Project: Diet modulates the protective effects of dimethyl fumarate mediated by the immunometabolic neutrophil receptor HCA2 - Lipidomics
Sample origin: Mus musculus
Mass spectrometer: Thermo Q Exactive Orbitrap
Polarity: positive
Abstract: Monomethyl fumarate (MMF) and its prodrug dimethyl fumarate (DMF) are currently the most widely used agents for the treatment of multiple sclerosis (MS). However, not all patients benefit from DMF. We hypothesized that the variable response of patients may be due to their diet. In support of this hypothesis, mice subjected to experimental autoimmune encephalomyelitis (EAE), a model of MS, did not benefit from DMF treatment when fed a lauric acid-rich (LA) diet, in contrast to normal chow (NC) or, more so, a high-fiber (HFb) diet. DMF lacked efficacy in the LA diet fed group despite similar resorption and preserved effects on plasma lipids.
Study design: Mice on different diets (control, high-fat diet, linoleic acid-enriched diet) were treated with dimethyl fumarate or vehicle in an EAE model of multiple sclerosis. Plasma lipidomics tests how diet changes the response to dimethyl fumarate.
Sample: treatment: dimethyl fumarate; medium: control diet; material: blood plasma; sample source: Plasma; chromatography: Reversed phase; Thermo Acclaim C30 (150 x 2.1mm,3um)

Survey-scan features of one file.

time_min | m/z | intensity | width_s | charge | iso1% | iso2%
14.94 | 1466.9033 | 7.6e5 | 12 | 1 | 57 | -
14.94 | 1182.2725 | 6.7e5 | 12 | 2 | 170 | -
14.94 | 1545.2658 | 6.5e5 | 12 | - | - | -
14.94 | 860.6509 | 4.2e5 | 29 | - | - | -
14.99 | 971.6397 | 2.4e6 | 25 | 1 | 55 | 23
14.99 | 1482.2178 | 2.3e6 | 11 | 1 | 79 | 45
14.99 | 808.6214 | 1.6e6 | 27 | 1 | 60 | -
14.99 | 1039.6273 | 1.4e6 | 25 | - | - | -
14.99 | 920.6426 | 1.2e6 | 25 | 1 | 52 | -
14.99 | 591.5702 | 9.5e5 | 12 | - | - | -
14.99 | 1107.6148 | 8.2e5 | 25 | 1 | 52 | -
14.99 | 898.6658 | 8.2e5 | 29 | - | - | -
14.99 | 1603.3017 | 6.2e5 | 15 | 1 | 117 | -
14.99 | 667.6015 | 3.6e5 | 24 | - | - | -
14.99 | 571.5506 | 2.7e5 | 48 | - | - | -
15.04 | 838.6280 | 4.0e6 | 24 | 1 | 58 | -
15.04 | 994.7243 | 2.9e6 | 15 | 1 | 65 | -
15.04 | 669.5416 | 2.2e6 | 11 | 1 | 47 | -
15.04 | 1625.2854 | 1.7e6 | 22 | 1 | 59 | -
15.04 | 890.6614 | 1.6e6 | 18 | 1 | 72 | -
15.04 | 629.5491 | 1.5e6 | 11 | 1 | 42 | -
15.04 | 664.5865 | 1.3e6 | 11 | - | - | -
15.04 | 1228.9960 | 1.1e6 | 9 | 2 | 116 | -
15.04 | 1636.3263 | 7.0e5 | 26 | - | - | -
15.04 | 780.5524 | 5.7e5 | 41 | 1 | 45 | -
15.08 | 812.6134 | 9.1e6 | 18 | 1 | 59 | -
15.08 | 1622.3269 | 7.1e6 | 12 | 1 | 95 | 52
15.08 | 643.5265 | 3.9e6 | 22 | 1 | 44 | -
15.08 | 1456.2009 | 2.9e6 | 12 | 1 | 102 | -
15.08 | 603.5338 | 2.5e6 | 15 | - | - | -
15.08 | 638.5715 | 2.1e6 | 15 | - | - | -
15.08 | 1600.3525 | 2.0e6 | 12 | 1 | 115 | -
15.08 | 880.6008 | 1.5e6 | 15 | 1 | 45 | -
15.08 | 1599.2710 | 1.0e6 | 12 | - | - | -
15.08 | 1690.3137 | 8.5e5 | 12 | - | - | -
15.08 | 823.1571 | 7.8e5 | 9 | - | - | -
15.08 | 616.5639 | 7.6e5 | 9 | - | - | -
15.08 | 906.6162 | 6.4e5 | 21 | 1 | 49 | -
15.08 | 576.5702 | 5.7e5 | 9 | - | - | -
15.08 | 685.5506 | 3.5e5 | 47 | - | - | -
15.08 | 888.6793 | 3.4e5 | 15 | - | - | -
15.13 | 877.6379 | 8.0e6 | 15 | 1 | 43 | 16
15.13 | 1596.3099 | 6.4e6 | 12 | 1 | 97 | 48
15.13 | 756.5902 | 4.5e6 | 12 | 1 | 43 | -
15.13 | 842.6620 | 2.9e6 | 25 | 1 | 52 | 17
15.13 | 1430.1851 | 2.4e6 | 12 | 1 | 98 | 44
15.13 | 945.6256 | 1.7e6 | 18 | 1 | 60 | -
15.13 | 1574.3299 | 1.7e6 | 10 | 1 | 130 | 65
15.13 | 1569.2697 | 1.5e6 | 13 | 1 | 100 | 63
15.13 | 819.6936 | 1.2e6 | 12 | 1 | 45 | -
15.13 | 1013.6123 | 1.2e6 | 18 | 1 | 39 | -
15.13 | 825.6215 | 1.2e6 | 15 | - | - | -
15.13 | 1215.9901 | 9.4e5 | 12 | 2 | 141 | -
15.13 | 750.5758 | 8.9e5 | 18 | 1 | 52 | -
15.13 | 1609.2994 | 8.7e5 | 12 | 1 | 71 | -
15.13 | 894.6278 | 8.3e5 | 35 | 1 | 69 | -
15.13 | 810.1526 | 8.2e5 | 15 | - | - | -
15.13 | 778.5738 | 6.9e5 | 10 | - | - | -
15.13 | 867.6093 | 5.7e5 | 15 | - | - | -
15.13 | 769.6571 | 5.7e5 | 15 | - | - | -
15.13 | 771.6393 | 5.6e5 | 15 | - | - | -
15.13 | 864.6445 | 5.1e5 | 21 | 1 | 69 | -
15.13 | 1640.2447 | 4.1e5 | 26 | - | - | -
15.13 | 800.5534 | 3.3e5 | 13 | - | - | -
15.13 | 959.6416 | 3.3e5 | 20 | 1 | 70 | -
15.13 | 615.5701 | 2.7e5 | 13 | - | - | -
15.13 | 936.5977 | 2.3e5 | 18 | - | - | -
15.13 | 928.7599 | 2.1e5 | 18 | - | - | -
15.19 | 822.6326 | 5.2e6 | 18 | 1 | 54 | -
15.19 | 641.5865 | 4.2e6 | 13 | 1 | 53 | 13
15.19 | 804.5867 | 3.3e6 | 13 | 1 | 55 | -
15.19 | 839.6999 | 3.0e6 | 17 | 1 | 53 | 14
15.19 | 826.5683 | 1.6e6 | 15 | 1 | 50 | 17
15.19 | 1591.2478 | 9.9e5 | 15 | 1 | 96 | -
15.19 | 861.6842 | 7.3e5 | 15 | - | - | -
15.19 | 933.7151 | 6.9e5 | 18 | 1 | 51 | -
15.19 | 1613.2276 | 6.8e5 | 15 | 1 | 134 | -
15.19 | 601.5159 | 6.5e5 | 13 | - | - | -
15.19 | 894.5583 | 5.7e5 | 12 | 1 | 44 | -
15.19 | 1618.2764 | 5.3e5 | 13 | - | - | -
15.19 | 962.5429 | 3.7e5 | 12 | - | - | -
15.19 | 1027.6278 | 3.5e5 | 13 | - | - | -
15.19 | 962.6161 | 3.4e5 | 15 | - | - | -
15.19 | 1095.6193 | 2.2e5 | 17 | - | - | -
15.24 | 892.6798 | 5.2e6 | 17 | 1 | 54 | 20
15.24 | 1619.3273 | 5.1e6 | 9 | 1 | 110 | 61
15.24 | 668.5955 | 3.9e6 | 10 | 1 | 51 | 11
15.24 | 628.6030 | 2.2e6 | 10 | 1 | 46 | -
15.24 | 1645.3437 | 1.8e6 | 9 | 1 | 98 | 46
15.24 | 646.6132 | 9.8e5 | 10 | 1 | 45 | -
15.24 | 914.6593 | 9.5e5 | 14 | 1 | 54 | -
15.24 | 1632.3093 | 6.0e5 | 9 | - | - | -
15.24 | 1081.5996 | 5.9e5 | 20 | 1 | 68 | -
15.24 | 1687.3155 | 2.5e5 | 9 | 1 | 125 | -
15.24 | 982.6528 | 2.3e5 | 13 | - | - | -
15.29 | 630.6186 | 7.1e6 | 10 | 1 | 44 | 12
15.29 | 811.6855 | 4.9e6 | 10 | 1 | 31 | -
15.29 | 1642.3399 | 1.3e6 | 10 | 1 | 121 | -
15.29 | 612.6079 | 1.0e6 | 10 | 1 | 54 | -
15.29 | 890.6222 | 5.0e5 | 17 | 1 | 43 | -
15.29 | 913.6900 | 4.0e5 | 13 | - | - | -
15.29 | 862.6665 | 3.8e5 | 15 | 1 | 56 | -
15.29 | 648.6288 | 3.3e5 | 10 | - | - | -
15.36 | 996.7434 | 1.6e6 | 12 | 1 | 67 | 24
15.36 | 1018.7256 | 2.5e5 | 10 | - | - | -
15.41 | 788.6202 | 1.2e6 | 44 | - | - | -
15.45 | 758.6069 | 8.1e6 | 14 | 1 | 47 | 11
15.45 | 529.4622 | 3.8e6 | 11 | 1 | 39 | 8
15.45 | 671.5231 | 2.8e6 | 11 | 1 | 45 | 11
15.45 | 617.5874 | 2.5e6 | 14 | 1 | 44 | 11
15.45 | 666.5678 | 1.9e6 | 11 | 1 | 49 | -
15.45 | 780.5893 | 1.8e6 | 14 | 1 | 45 | -
15.45 | 802.5717 | 1.1e6 | 14 | 1 | 58 | -
15.45 | 569.4546 | 1.1e6 | 11 | 1 | 41 | -
15.45 | 642.5809 | 6.9e5 | 11 | 1 | 42 | -
15.45 | 545.4571 | 6.3e5 | 11 | - | - | -
15.45 | 473.3992 | 5.8e5 | 11 | 1 | 33 | -
15.45 | 694.5983 | 5.6e5 | 11 | 1 | 45 | -
15.45 | 870.5583 | 4.8e5 | 14 | - | - | -
15.45 | 555.5816 | 4.3e5 | 13 | - | - | -
15.45 | 546.4626 | 4.0e5 | 11 | - | - | -
15.45 | 874.6315 | 3.8e5 | 11 | 1 | 55 | -
15.45 | 938.5463 | 3.3e5 | 14 | - | - | -
15.45 | 602.5885 | 3.0e5 | 11 | - | - | -
15.45 | 687.4967 | 2.8e5 | 11 | - | - | -
15.45 | 807.6165 | 2.8e5 | 14 | - | - | -
15.45 | 1010.6119 | 2.3e5 | 11 | 1 | 61 | -
15.50 | 766.6566 | 7.5e6 | 14 | 1 | 51 | 13
15.50 | 866.6638 | 6.2e6 | 16 | 1 | 55 | -
15.50 | 784.6677 | 6.2e6 | 14 | 1 | 48 | 13
15.50 | 970.7271 | 3.3e6 | 11 | 1 | 62 | 22
15.50 | 604.6032 | 3.2e6 | 14 | 1 | 45 | 10
15.50 | 888.6455 | 9.8e5 | 15 | 1 | 55 | -
15.50 | 992.7093 | 5.5e5 | 11 | 1 | 56 | -
15.50 | 586.5926 | 5.4e5 | 11 | 1 | 38 | -
15.50 | 918.6983 | 4.2e5 | 18 | 1 | 82 | 48
15.50 | 774.6019 | 2.7e5 | 23 | - | - | -
15.55 | 868.6784 | 4.1e6 | 18 | 1 | 49 | 14
15.55 | 906.2601 | 3.4e6 | 12 | 1 | 86 | 75
15.55 | 890.6606 | 6.5e5 | 16 | - | - | -
15.55 | 654.6402 | 4.8e5 | 12 | 1 | 46 | -
15.55 | 631.5279 | 4.0e5 | 14 | 1 | 40 | -
15.55 | 820.6219 | 3.3e5 | 16 | 1 | 40 | -
15.55 | 893.6262 | 3.0e5 | 16 | - | - | -
15.55 | 956.6340 | 2.4e5 | 16 | 1 | 56 | -
15.55 | 851.6384 | 2.4e5 | 16 | - | - | -
15.55 | 669.6211 | 2.4e5 | 12 | - | - | -
15.59 | 903.6551 | 2.8e6 | 17 | 1 | 53 | -
15.59 | 1039.6307 | 6.9e5 | 17 | 1 | 64 | -
15.59 | 864.6848 | 5.3e5 | 17 | 1 | 51 | -
15.59 | 1107.6179 | 5.1e5 | 16 | 1 | 53 | -
15.59 | 813.7653 | 4.0e5 | 18 | 1 | 50 | -
15.59 | 813.6073 | 3.4e5 | 14 | 1 | 46 | -
15.59 | 1175.6064 | 2.8e5 | 20 | 1 | 65 | -
15.59 | 922.6637 | 2.7e5 | 17 | 1 | 60 | -
15.59 | 657.5435 | 2.3e5 | 13 | 1 | 45 | -
15.59 | 762.6383 | 2.2e5 | 18 | 1 | 63 | -
15.59 | 813.7502 | 2.2e5 | 16 | 1 | 48 | -
15.62 | 900.6854 | 1.0e6 | 17 | 1 | 59 | -
15.62 | 827.6712 | 9.0e5 | 11 | 1 | 29 | -
15.62 | 973.6571 | 4.1e5 | 14 | 1 | 55 | -
15.66 | 685.4374 | 2.9e5 | 24 | 1 | 59 | -
15.68 | 935.7323 | 2.2e6 | 13 | 1 | 70 | 23
15.68 | 930.7770 | 3.8e5 | 11 | 1 | 58 | 20
15.68 | 1079.9008 | 3.6e5 | 7 | 1 | 77 | 31
15.68 | 750.4085 | 2.4e5 | 11 | - | - | -
15.71 | 1498.9384 | 8.3e5 | 12 | 1 | 75 | 33
15.71 | 1520.9199 | 4.3e5 | 12 | 1 | 93 | 40
15.71 | 1515.9646 | 3.5e5 | 12 | 1 | 83 | 41
15.71 | 794.6079 | 3.5e5 | 12 | 1 | 51 | -
15.71 | 618.5806 | 3.2e5 | 10 | 1 | 42 | -
15.71 | 596.5981 | 2.5e5 | 9 | 1 | 44 | -
15.73 | 666.6410 | 1.3e6 | 14 | 1 | 46 | 12
15.78 | 827.7023 | 7.3e6 | 16 | 1 | 55 | 15
15.78 | 688.6229 | 1.6e6 | 16 | 1 | 47 | 11
15.78 | 593.5996 | 7.7e5 | 11 | 1 | 46 | -
15.78 | 864.6465 | 6.4e5 | 20 | 1 | 55 | -
15.78 | 917.6724 | 5.0e5 | 18 | 1 | 46 | -
15.78 | 615.5814 | 4.4e5 | 11 | 1 | 41 | -
15.78 | 946.7287 | 4.3e5 | 12 | 1 | 68 | -
15.82 | 789.6865 | 7.0e6 | 15 | 1 | 51 | 13
15.82 | 842.6645 | 5.1e6 | 18 | 1 | 54 | 15
15.82 | 811.6682 | 1.7e6 | 17 | 1 | 50 | -
15.82 | 849.6842 | 1.7e6 | 18 | 1 | 51 | -
15.82 | 832.6652 | 1.3e6 | 13 | 1 | 53 | -
15.82 | 972.7447 | 9.6e5 | 12 | 1 | 72 | 22
15.82 | 879.6560 | 4.0e5 | 15 | 1 | 44 | -
15.82 | 752.6210 | 3.9e5 | 11 | - | - | -
15.82 | 627.5344 | 3.6e5 | 15 | 1 | 39 | -
15.82 | 630.6196 | 2.5e5 | 13 | 1 | 49 | -
15.82 | 810.6868 | 2.4e5 | 10 | - | - | -
15.82 | 932.6348 | 2.1e5 | 20 | 1 | 66 | -
15.86 | 656.5969 | 7.2e5 | 13 | 1 | 46 | 11
15.86 | 784.6240 | 5.4e5 | 15 | 1 | 56 | -
15.86 | 670.6121 | 4.8e5 | 10 | 1 | 43 | -
15.86 | 648.6302 | 4.2e5 | 17 | 1 | 46 | -
15.86 | 616.6047 | 3.0e5 | 10 | 1 | 50 | -
15.86 | 792.6710 | 2.7e5 | 27 | 1 | 67 | -
15.89 | 858.6388 | 7.6e5 | 12 | 1 | 56 | -
15.89 | 796.6682 | 2.3e5 | 10 | 1 | 60 | -
